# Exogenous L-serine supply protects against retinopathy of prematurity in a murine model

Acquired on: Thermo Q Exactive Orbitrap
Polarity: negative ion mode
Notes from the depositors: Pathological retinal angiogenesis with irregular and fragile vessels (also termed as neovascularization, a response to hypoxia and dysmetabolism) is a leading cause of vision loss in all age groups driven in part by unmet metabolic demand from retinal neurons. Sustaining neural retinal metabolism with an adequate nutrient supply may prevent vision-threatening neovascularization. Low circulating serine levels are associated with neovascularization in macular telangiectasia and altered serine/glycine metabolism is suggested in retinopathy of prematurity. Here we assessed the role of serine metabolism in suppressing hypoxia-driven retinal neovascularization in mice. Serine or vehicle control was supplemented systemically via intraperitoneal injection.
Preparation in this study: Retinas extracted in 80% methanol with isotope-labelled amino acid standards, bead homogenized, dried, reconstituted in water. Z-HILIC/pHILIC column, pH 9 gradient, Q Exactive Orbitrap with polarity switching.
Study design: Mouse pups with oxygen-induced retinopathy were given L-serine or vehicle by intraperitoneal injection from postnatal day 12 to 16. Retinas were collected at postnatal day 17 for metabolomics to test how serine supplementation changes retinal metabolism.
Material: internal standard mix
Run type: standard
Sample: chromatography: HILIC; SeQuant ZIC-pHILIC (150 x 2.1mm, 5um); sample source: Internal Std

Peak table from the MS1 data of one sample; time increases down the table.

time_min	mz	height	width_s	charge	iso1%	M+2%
8.77	257.818	8.4e3	8	-	-	-
8.77	255.821	8.1e3	8	-	-	-
8.77	321.004	7.9e3	16	-	-	-
8.77	96.921	7.7e3	10	-	-	-
8.77	173.003	7.5e3	11	-	-	-
8.77	279.232	7.1e3	96	-	-	-
8.77	295.024	6.5e3	14	-	-	-
8.77	268.800	6.3e3	5	-	-	-
8.77	257.923	6.0e3	11	-	-	-
8.77	369.126	6.0e3	11	-	-	-
8.77	108.901	5.8e3	8	-	-	-
8.79	241.029	2.9e4	14	-	-	-
8.79	312.907	1.8e4	8	1	31	38
8.79	212.927	1.5e4	15	-	-	-
8.79	106.020	1.5e4	30	-	-	-
8.79	215.031	1.3e4	14	-	-	-
8.79	276.931	1.2e4	10	-	-	-
8.79	243.026	1.2e4	9	-	-	-
8.79	162.838	9.9e3	11	-	-	-
8.79	232.912	8.8e3	12	-	-	-
8.79	193.013	7.2e3	15	-	-	-
8.79	88.498	6.6e3	80	-	-	-
8.81	230.915	1.6e4	15	-	-	-
8.81	251.980	9.0e3	15	-	-	-
8.81	152.938	9.0e3	10	-	-	-
8.81	132.839	5.6e3	10	-	-	-
8.83	180.925	6.1e3	11	-	-	-
8.86	149.045	2.7e4	29	-	-	-
8.86	224.802	1.9e4	29	-	-	-
8.86	227.792	7.9e3	39	-	-	-
8.86	204.933	6.6e3	36	-	-	-
8.86	270.897	6.0e3	12	-	-	-
8.88	106.060	1.5e4	24	-	-	-
8.88	119.040	6.1e3	12	-	-	-
8.88	107.055	5.7e3	15	-	-	-
8.90	225.795	2.7e4	27	-	-	-
8.93	157.988	6.0e3	56	-	-	-
8.93	88.498	5.9e3	128	-	-	-
8.95	216.829	3.0e4	35	-	-	-
8.95	218.827	7.0e3	35	-	-	-
8.99	94.963	2.3e4	12	-	-	-
8.99	183.010	6.2e3	14	-	-	-
8.99	147.030	6.1e3	14	-	-	-
8.99	154.911	5.8e3	11	-	-	-
8.99	176.056	5.4e3	13	-	-	-
9.02	163.024	8.8e3	32	-	-	-
9.02	76.957	5.7e3	52	-	-	-
9.06	94.996	1.9e4	7	-	-	-
9.06	216.920	1.1e4	25	-	-	-
9.06	172.997	9.5e3	15	-	-	-
9.06	168.004	5.7e3	149	-	-	-
9.09	84.776	6.4e3	21	-	-	-
9.11	159.008	1.3e4	64	-	-	-
9.13	106.060	9.1e3	17	-	-	-
9.16	254.906	1.2e4	56	-	-	-
9.16	282.083	9.7e3	14	-	-	-
9.18	175.042	6.6e3	51	-	-	-
9.18	341.205	5.6e3	35	-	-	-
9.23	94.963	2.4e4	11	-	-	-
9.23	358.879	8.0e3	22	-	-	-
9.25	271.056	9.6e3	8	-	-	-
9.27	162.959	2.3e4	57	-	-	-
9.27	274.880	5.4e3	32	-	-	-
9.30	94.996	2.4e4	33	-	-	-
9.30	172.998	1.2e4	15	-	-	-
9.30	119.039	7.3e3	28	-	-	-
9.30	154.981	6.4e3	43	-	-	-
9.30	170.081	5.9e3	98	-	-	-
9.32	149.045	2.8e4	4	-	-	-
9.32	106.060	1.5e4	14	-	-	-
9.32	173.046	1.5e4	18	-	-	-
9.32	97.039	1.4e4	25	-	-	-
9.32	228.931	1.3e4	56	-	-	-
9.32	117.019	1.2e4	7	-	-	-
9.32	199.072	1.2e4	11	-	-	-
9.32	159.030	7.4e3	26	-	-	-
9.32	197.082	6.5e3	5	-	-	-
9.32	140.045	6.2e3	33	-	-	-
9.32	195.968	6.2e3	51	-	-	-
9.32	104.024	6.1e3	28	-	-	-
9.32	176.056	5.7e3	24	-	-	-
9.36	95.975	1.7e4	10	-	-	-
9.39	172.916	1.3e4	10	-	-	-
9.39	238.888	6.1e3	54	-	-	-
9.43	156.943	3.7e4	43	-	-	-
9.46	149.045	1.7e4	11	-	-	-
9.46	173.082	1.3e4	29	-	-	-
9.46	201.077	1.1e4	32	-	-	-
9.50	94.963	2.5e4	22	-	-	-
9.50	118.992	8.2e3	71	-	-	-
9.50	76.956	6.8e3	79	-	-	-
9.50	316.877	6.7e3	33	-	-	-
9.50	121.020	5.9e3	36	-	-	-
9.53	172.915	1.5e4	35	-	-	-
9.53	179.055	8.4e3	32	-	-	-
9.53	332.883	7.8e3	43	-	-	-
9.53	262.906	6.5e3	50	-	-	-
9.53	164.034	5.8e3	12	-	-	-
9.53	116.898	5.4e3	44	-	-	-
9.55	293.890	1.9e4	143	1	19	-
9.55	114.900	1.4e4	43	-	-	-
9.55	309.152	5.4e3	120	-	-	-
9.57	222.914	1.4e4	44	-	-	-
9.57	244.905	1.0e4	53	-	-	-
9.57	117.019	7.3e3	10	-	-	-
9.57	300.903	7.2e3	54	-	-	-
9.57	342.997	6.0e3	46	-	-	-
9.60	189.077	2.3e4	10	-	-	-
9.60	149.046	2.1e4	17	-	-	-
9.60	106.020	1.3e4	22	-	-	-
9.60	187.061	1.2e4	18	-	-	-
9.60	173.045	9.3e3	18	-	-	-
9.60	147.055	6.0e3	17	-	-	-
9.60	227.104	6.0e3	7	-	-	-
9.60	201.088	5.9e3	20	-	-	-
9.62	176.928	2.0e4	57	-	-	-
9.62	135.030	8.9e3	37	-	-	-
9.62	196.935	8.9e3	28	-	-	-
9.62	205.072	7.5e3	25	-	-	-
9.62	143.035	6.3e3	17	-	-	-
9.64	268.907	6.6e3	57	-	-	-
9.66	136.862	1.3e4	10	-	-	-
9.66	256.913	7.5e3	57	-	-	-
9.69	181.013	3.5e4	8	-	-	-
9.69	204.912	2.0e4	58	-	-	-
9.69	216.921	1.3e4	29	-	-	-
9.69	137.023	6.8e3	11	-	-	-
9.69	241.083	6.5e3	44	-	-	-
9.69	238.900	6.5e3	31	-	-	-
9.69	101.005	6.4e3	142	-	-	-
9.69	264.914	5.9e3	7	-	-	-
9.71	187.000	1.3e4	10	-	-	-
9.71	136.862	1.1e4	33	-	-	-
9.71	250.905	9.6e3	56	-	-	-
9.71	262.917	9.1e3	8	-	-	-
9.71	146.965	6.6e3	30	-	-	-
9.71	136.014	5.6e3	122	-	-	-
9.73	161.045	1.2e4	11	-	-	-
9.73	292.766	9.7e3	13	-	-	-
9.73	129.091	5.5e3	94	-	-	-
9.76	267.159	7.6e3	7	-	-	-
9.76	78.393	7.3e3	50	-	-	-
9.76	318.031	6.1e3	7	-	-	-
9.78	296.049	1.8e4	13	-	-	-
9.78	331.071	1.2e4	11	-	-	-
9.78	112.984	5.7e3	203	-	-	-
9.83	149.045	1.3e4	21	-	-	-
9.83	121.081	1.2e4	14	-	-	-
9.85	172.998	1.2e4	25	-	-	-
9.85	180.065	1.1e4	14	-	-	-
9.85	190.140	9.9e3	12	-	-	-
9.85	447.139	8.8e3	11	-	-	-
9.85	275.070	8.7e3	14	-	-	-
9.85	119.039	8.1e3	30	-	-	-
9.88	441.132	1.2e4	12	-	-	-
9.88	115.039	8.8e3	22	-	-	-
9.88	192.097	6.3e3	14	-	-	-
9.88	335.901	5.7e3	104	-	-	-
9.90	228.048	3.4e4	15	-	-	-
9.90	172.069	2.0e4	12	-	-	-
9.90	368.029	1.9e4	12	-	-	-
9.90	419.149	1.8e4	8	-	-	-
9.90	127.076	1.6e4	14	-	-	-
9.90	442.035	1.0e4	12	-	-	-
9.90	363.055	9.9e3	12	-	-	-
9.90	99.053	7.0e3	8	-	-	-
9.90	84.772	6.2e3	31	-	-	-
9.92	165.039	3.0e4	54	-	-	-
9.92	425.158	1.7e4	12	-	-	-
9.92	290.052	1.4e4	14	-	-	-
9.92	402.172	1.0e4	11	-	-	-
9.92	312.022	7.3e3	12	-	-	-
9.92	277.999	6.1e3	59	-	-	-
9.92	188.086	5.4e3	14	-	-	-
9.94	268.041	1.5e4	18	-	-	-
9.94	246.050	1.2e4	17	-	-	-
9.94	321.100	5.7e3	79	-	-	-
9.94	143.070	5.4e3	80	-	-	-
9.97	100.984	2.0e4	223	-	-	-
9.97	318.039	1.7e4	17	-	-	-
9.97	408.022	5.7e3	19	-	-	-
9.99	334.013	9.4e3	18	-	-	-
10.01	76.957	6.2e3	36	-	-	-
10.01	84.772	6.1e3	23	-	-	-
10.01	396.864	5.9e3	78	-	-	-
10.01	183.010	5.6e3	11	-	-	-
10.03	94.963	2.2e4	39	-	-	-
10.03	94.996	2.0e4	19	-	-	-
10.03	226.949	8.3e3	112	-	-	-
10.06	193.013	6.9e3	8	-	-	-
10.08	216.920	8.1e3	15	-	-	-
10.10	117.000	7.2e3	75	-	-	-
10.10	189.077	7.1e3	11	-	-	-
10.10	256.913	6.7e3	73	-	-	-
10.15	134.046	2.9e4	11	-	-	-
10.15	205.866	2.4e4	251	-	-	-
10.17	368.037	1.1e4	7	-	-	-
10.17	283.800	9.4e3	70	-	-	-
10.19	235.947	2.7e4	8	1	12	-
10.19	334.937	1.1e4	141	-	-	-
